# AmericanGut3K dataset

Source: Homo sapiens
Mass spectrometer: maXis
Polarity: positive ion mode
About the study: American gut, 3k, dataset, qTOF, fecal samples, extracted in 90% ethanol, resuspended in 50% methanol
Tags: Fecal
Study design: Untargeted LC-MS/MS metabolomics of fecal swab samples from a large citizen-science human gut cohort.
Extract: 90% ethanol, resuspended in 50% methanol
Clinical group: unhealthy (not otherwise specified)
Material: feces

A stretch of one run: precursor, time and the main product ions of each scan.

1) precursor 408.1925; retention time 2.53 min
129.0508 46
136.0713 27
149.0221 43
171.9488 48
174.0578 37
206.9700 33
212.0341 36
213.9647 34
252.0307 25
271.9962 31
276.9962 31
284.8862 25
285.0722 31
292.9964 31
303.0974 42
304.8593 25
305.1600 25
308.8896 42
325.9609 33
339.2313 60
349.1819 569
350.1871 43
357.8775 27
377.0109 31
408.1909 999

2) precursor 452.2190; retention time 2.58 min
82.9433 134
106.0318 209
187.8864 168
234.0900 168
262.8823 139
280.8626 105
299.2864 215
306.9810 105
331.0845 110
333.0133 99
350.8190 93
355.0082 134
359.2472 163
363.0977 122
403.1052 110
405.1250 134
405.9843 93
414.1430 99
444.4659 256
450.1912 99
450.2316 134
452.2201 999

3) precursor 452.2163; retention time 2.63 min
393.2102 807
394.2115 112
452.2170 999

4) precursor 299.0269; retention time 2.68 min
84.0782 84
93.0334 106
103.0383 118
108.0436 51
116.0309 58
120.0403 104
123.0407 55
125.0990 48
131.0677 116
132.9218 65
136.0428 60
148.0505 248
149.0511 164
166.1671 72
177.1147 89
177.9746 53
184.0030 421
185.0104 113
187.1050 67
192.1091 51
195.1155 46
231.0551 72
237.9148 53
239.0512 55
251.9228 60
258.0404 70
259.0546 58
260.8909 72
273.1056 67
274.8534 51
279.0980 48
281.0848 53
282.2448 51
283.1731 51
286.0490 70
299.0288 999

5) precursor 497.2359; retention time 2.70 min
495.2417 807
497.2361 999

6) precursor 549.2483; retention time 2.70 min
130.0449 109
133.0844 97
160.9431 69
163.0946 87
163.1116 78
219.1022 75
236.1218 66
254.0559 57
273.1244 66
285.0113 66
292.0094 87
305.2321 97
316.9055 72
354.1027 124
358.8208 66
376.8405 72
385.1345 69
390.9467 57
404.9750 78
405.8502 63
454.0003 60
454.1669 75
459.0566 75
475.0000 78
478.8282 66
481.2616 999
481.3605 60
482.2687 127
483.2684 196
501.1377 63
501.2195 145
513.1665 75
514.2310 75
529.0924 60
531.8502 75
533.2928 103

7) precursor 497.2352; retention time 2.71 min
437.2356 51
495.2415 999
497.2366 568

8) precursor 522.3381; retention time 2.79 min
87.0432 41
89.0589 460
133.0851 486
177.1118 232
221.1367 62
309.1913 44
503.3066 999
504.3123 224
505.3119 66
520.3329 925
522.3344 41

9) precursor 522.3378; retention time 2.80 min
89.0592 536
133.0854 499
134.0899 40
177.1124 273
221.1365 59
503.3050 999
504.3099 223
505.3120 58
520.3329 837
522.3358 50

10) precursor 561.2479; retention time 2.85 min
123.0821 77
177.1134 114
195.0235 74
208.0092 80
229.1066 90
242.0379 59
243.1046 93
255.1250 59
265.0207 87
307.1252 53
308.9291 62
320.9423 114
324.8711 114
326.9254 59
328.2122 65
355.0831 62
356.1577 71
377.8649 68
383.8239 49
390.8452 56
394.0605 49
398.1181 62
414.1195 74
417.2071 74
419.4312 90
422.0496 93
434.9666 130
435.0286 62
531.9191 53
545.2460 71
546.9723 59
551.6920 65
558.2335 74
559.3060 49
561.2539 999

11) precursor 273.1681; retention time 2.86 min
112.9471 54
171.1532 90
180.9973 103
183.1393 73
188.9305 65
198.9424 71
248.9201 82
251.0945 54
253.8920 87
273.1641 999

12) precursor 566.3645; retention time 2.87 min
89.0589 419
131.0700 43
133.0857 420
177.1115 154
547.3311 702
548.3370 190
549.3416 56
564.3586 999
566.3651 61

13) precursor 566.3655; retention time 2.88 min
89.0590 266
133.0854 303
177.1117 113
547.3322 642
548.3347 148
549.3395 49
564.3582 999
566.3640 58

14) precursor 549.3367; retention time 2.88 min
87.0427 79
89.0590 643
90.0619 54
133.0852 828
134.0895 52
177.1119 469
221.1376 137
265.1638 128
283.1775 43
309.1905 55
327.2024 51
459.2818 47
503.3051 47
547.3318 999
549.3400 61

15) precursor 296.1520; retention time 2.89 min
129.0527 116
133.1037 71
135.0804 105
168.1073 88
168.8638 85
169.1546 54
193.0655 170
199.0921 122
211.0297 68
225.1292 78
230.7857 95
235.0260 102
239.0807 75
244.9135 61
278.9902 78
280.0680 112
294.1429 231
296.1517 999

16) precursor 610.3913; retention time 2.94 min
87.0436 41
89.0592 412
133.0854 331
177.1121 83
591.3613 397
592.3594 127
608.3850 999
610.3934 53

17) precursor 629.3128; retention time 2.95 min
141.0874 26
177.0730 23
241.0550 24
287.1251 23
315.1498 24
321.9614 27
327.0340 27
406.3221 31
419.1149 23
447.1460 20
471.7938 21
497.2364 23
513.1908 24
531.5624 30
539.2805 28
564.9329 23
569.0668 26
624.6346 28
626.0370 20
627.2542 25
627.3209 502
627.4075 24
629.3113 999

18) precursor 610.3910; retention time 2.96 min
89.0594 196
133.0853 239
177.1119 87
591.3593 453
592.3643 121
608.3862 999
610.3918 56

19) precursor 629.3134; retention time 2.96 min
323.1396 51
627.3166 931
629.3165 999

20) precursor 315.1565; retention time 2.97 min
89.0569 48
125.0950 51
133.0867 73
144.0771 143
149.0576 81
154.0863 62
161.0658 70
163.1122 81
166.0933 81
181.0383 57
183.0788 94
184.0802 94
196.0972 167
196.9435 75
201.0175 75
201.0511 78
207.0595 65
210.8885 51
212.1678 57
212.8822 54
218.1025 129
221.9161 65
233.0662 54
234.0657 59
242.9169 73
250.9446 78
251.0807 132
273.8929 73
277.0938 59
278.0852 86
285.0660 86
307.6693 62
309.1866 70
313.1156 92
313.1696 54
315.1550 999

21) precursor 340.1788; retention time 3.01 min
89.0560 15
144.0769 19
155.9924 23
163.0281 23
166.0788 25
166.0921 26
177.0965 23
182.0788 23
192.1357 16
232.0563 18
234.8142 19
238.8254 16
241.0874 15
261.1289 25
278.0755 19
305.1549 23
306.0700 36
315.0074 13
316.1701 18
318.3758 16
321.0832 16
332.1782 23
338.1623 18
338.6667 18
340.1788 999

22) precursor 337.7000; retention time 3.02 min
89.0592 743
133.0842 426
134.0876 158
144.0784 999
145.0174 195
151.0399 165
166.0904 384
177.1103 317
179.0643 177
188.0987 481
190.0541 213
207.0487 189
210.1165 591
218.1075 347
222.0766 158
232.1265 445
240.1083 244
251.0714 317
262.1404 177
263.1035 158
277.1066 286
279.1100 213
286.9399 165
307.1751 152
313.0456 189
315.1621 347
318.6883 158
329.6861 390
332.8404 152

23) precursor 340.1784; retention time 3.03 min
89.0598 28
117.9931 22
121.0978 13
131.0720 17
133.0791 14
140.9934 14
144.0751 13
147.0655 16
157.0192 11
166.0996 24
182.0798 15
196.8979 14
207.0552 13
208.0548 14
227.0078 20
227.0850 17
227.1383 20
251.0830 11
266.1690 10
294.0554 11
302.0571 12
310.9090 13
324.1097 22
333.2443 14
333.9166 10
340.1780 999

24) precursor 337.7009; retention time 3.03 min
89.0584 999
120.0479 243
133.0865 460
134.0931 148
144.0753 312
144.8382 159
145.0809 116
172.0929 122
175.1053 285
177.1143 243
186.0875 174
188.0992 148
196.0446 137
205.0923 259
210.1187 201
233.0752 153
236.1638 143
251.0787 624
254.1356 143
254.9766 127
268.8659 148
283.1719 296
294.8056 196
315.1251 159
315.1584 301
319.1327 169
329.1851 391

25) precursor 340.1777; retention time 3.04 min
81.0731 31
144.0767 27
145.0765 38
158.9736 31
170.1123 31
170.1490 55
177.1086 30
186.8757 30
202.0807 21
205.0350 20
207.8730 31
210.1163 34
211.1525 38
235.0085 23
255.0368 46
261.0551 24
263.1311 23
297.3231 31
305.3665 61
321.0241 26
338.1736 37
340.1795 999

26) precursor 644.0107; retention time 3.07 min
103.0392 84
144.0427 64
155.0359 104
224.9168 87
234.8915 101
269.0865 67
274.9227 70
313.9092 87
347.9858 54
392.9399 70
425.8475 74
437.9763 80
464.9969 80
473.9242 64
475.0080 60
482.7637 70
483.5690 57
505.1753 90
516.7245 70
532.8494 77
540.2403 154
548.0790 74
550.8091 74
601.0244 67
602.0217 238
614.8673 80
619.8102 60
622.0244 70
641.3253 141
644.0131 999

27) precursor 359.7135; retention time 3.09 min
89.0606 999
90.0642 94
107.0689 115
119.0047 65
133.0851 602
144.0761 210
166.0888 563
175.1005 71
177.1099 275
188.1037 371
189.0438 140
197.1096 61
199.1261 107
210.1131 270
210.1380 99
222.1187 69
232.1256 314
239.1455 105
240.1070 84
251.0816 101
254.1446 249
265.1568 75
321.1229 92
335.3863 61
340.2121 63
341.2065 65
351.2027 461
351.7010 178

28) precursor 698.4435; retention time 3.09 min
89.0594 240
133.0851 282
679.4111 259
680.4166 102
696.4368 999
698.4432 74

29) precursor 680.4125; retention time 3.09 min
87.0424 237
89.0601 608
103.0365 76
103.0779 59
131.0698 76
133.0854 999
134.0872 54
163.0924 64
175.0946 114
177.1109 345
221.1362 73
224.9360 59
265.1709 92
268.7804 97
279.1320 102
283.1716 59
309.1921 137
353.2134 90
372.8666 71
387.8292 59
397.2400 149
415.2613 59
433.9699 57
446.0506 78
459.2789 121
468.1951 69
479.2208 59
503.3021 104
592.3940 66
601.0453 71
625.4045 66
635.3915 85
658.9858 62
663.3506 99
664.3487 57
680.4121 436

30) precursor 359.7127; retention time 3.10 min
89.0591 999
124.0809 75
133.0839 579
134.0899 99
140.0282 68
144.0786 382
152.0623 75
166.0903 310
175.0996 75
177.1112 251
178.1108 72
188.1013 262
210.0893 68
210.1217 99
221.1324 79
232.1299 115
233.0705 111
250.1207 79
255.1490 97
306.0929 63
307.1815 63
329.1958 75
337.1674 122
341.0828 72
348.7123 86
351.1970 97
351.7074 108
352.2064 75

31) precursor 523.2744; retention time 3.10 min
81.0339 81
132.1025 69
175.0282 66
179.1314 69
207.0956 96
208.0508 75
217.9555 87
227.0486 72
278.1062 69
427.1861 75
428.7380 75
448.2442 60
461.1031 60
467.1944 48
469.3094 174
500.0453 93
509.7096 90
519.0339 51
521.2612 63
523.2699 999

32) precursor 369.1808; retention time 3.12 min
100.9706 42
103.0419 47
107.0863 91
131.0500 62
134.0158 55
162.1228 71
164.0714 80
173.1211 44
177.1660 40
188.0210 64
191.0896 49
192.0484 69
203.9896 55
217.1137 100
245.0686 69
251.9623 67
278.0975 40
293.0712 51
299.1858 36
307.9861 51
311.9583 38
328.0741 62
338.8163 55
345.1174 51
350.2583 49
357.6641 71
367.1411 49
369.1833 999

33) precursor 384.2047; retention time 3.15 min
89.0584 141
121.9553 16
133.0828 57
139.0207 25
144.0768 98
165.0173 16
166.0916 138
167.0665 35
177.1094 73
192.9949 18
210.1223 20
227.8366 25
232.1410 36
251.0798 18
271.0005 31
341.0134 22
341.1857 17
373.2076 38
373.7129 105
381.6953 44
382.1977 28
384.2063 999

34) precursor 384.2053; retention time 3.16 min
81.0361 59
87.0409 57
89.0587 205
120.0266 30
130.9978 53
133.0846 89
133.9706 34
151.0729 36
155.1016 46
166.0921 67
167.9313 43
177.1025 36
180.9204 40
188.1008 36
199.1285 76
210.1136 50
229.0199 70
232.1332 44
233.1291 37
235.0821 49
235.1136 39
243.0830 30
252.0577 36
271.2369 32
298.9989 40
335.4068 67
341.6596 56
349.2080 37
355.9005 36
373.2165 95
373.7183 44
375.1560 33
382.1962 77
384.2015 999

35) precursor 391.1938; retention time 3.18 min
87.0438 95
103.0366 60
115.9644 73
131.0643 65
135.1183 117
139.9689 57
149.0229 63
154.9332 57
163.1196 71
187.9992 54
195.0942 204
210.1142 65
211.1218 87
215.0992 54
216.1500 93
226.1075 57
228.0624 76
231.9013 73
244.9210 54
259.0595 52
267.8560 82
271.1575 103
279.1544 68
283.1445 76
325.6936 65
326.8535 52
341.0817 63
355.1916 60
358.1908 68
371.0209 95
372.8945 76
373.2411 60
380.7108 87
384.8197 93
391.1927 999

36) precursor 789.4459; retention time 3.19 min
133.0848 39
176.0998 22
177.1113 24
221.1340 22
250.0567 14
309.1133 13
323.0694 12
327.1218 10
347.9623 18
387.1613 11
406.9118 10
437.9848 10
475.9926 13
490.9466 10
503.0929 12
534.7439 13
551.0112 12
602.0206 10
672.5588 15
717.1881 14
723.0103 13
727.9342 12
729.3768 13
729.9454 13
756.1234 12
761.8937 13
767.8274 11
768.4639 22
782.1160 19
785.3289 13
785.4319 31
785.4987 93
786.4916 41
787.3671 22
787.5187 20
789.4464 999

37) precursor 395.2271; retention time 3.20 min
89.0588 999
90.0653 235
102.0677 74
103.0360 70
104.9675 79
124.0792 178
131.0748 97
133.0839 692
134.0901 259
143.1154 70
144.0778 354
155.0992 97
166.0883 656
173.0759 133
175.1008 88
177.1135 550
188.1059 248
198.0750 72
199.1246 144
210.1129 160
217.1028 171
218.0498 72
221.1391 230
232.1313 160
243.1563 120
283.1786 140
294.0882 86
309.1904 117
331.1746 88
337.2081 90
362.2122 81
373.7144 101
393.0847 70
393.2029 88

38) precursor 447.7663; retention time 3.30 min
87.0454 93
89.0589 999
121.0897 85
131.0755 93
133.0852 901
144.0737 294
155.0990 80
166.0889 244
173.0816 85
174.0219 95
177.1120 710
188.1059 384
210.1131 216
221.1376 289
232.1284 349
243.1526 80
254.1433 213
265.1676 166
276.1527 296
278.1702 78
305.1536 75
320.1876 78
408.1925 83
437.2775 110
437.7696 161
439.2566 803
439.7660 274

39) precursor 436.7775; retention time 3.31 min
89.0192 75
89.0593 828
102.0676 96
108.0931 110
124.0776 267
133.0859 999
134.0903 325
139.8360 134
142.0911 93
144.0752 145
155.0967 73
166.0895 192
168.1062 107
169.1031 139
175.0954 73
176.1135 67
177.1128 825
188.1022 75
199.1087 110
199.1261 110
208.1331 90
210.1193 78
219.1315 84
221.1345 75
225.9435 67
232.1233 67
243.1579 99
249.0358 87
265.1697 200
280.9111 67
287.1367 78
327.2090 84
395.0412 87
428.2598 134
434.7326 116
435.2201 186

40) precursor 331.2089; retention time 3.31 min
138.0644 16
193.0888 18
194.0705 15
203.1341 24
215.0205 20
219.9024 15
227.2011 19
251.0879 18
280.0169 21
287.1432 31
288.9690 16
301.8719 21
308.0299 19
329.1923 130
331.2086 999
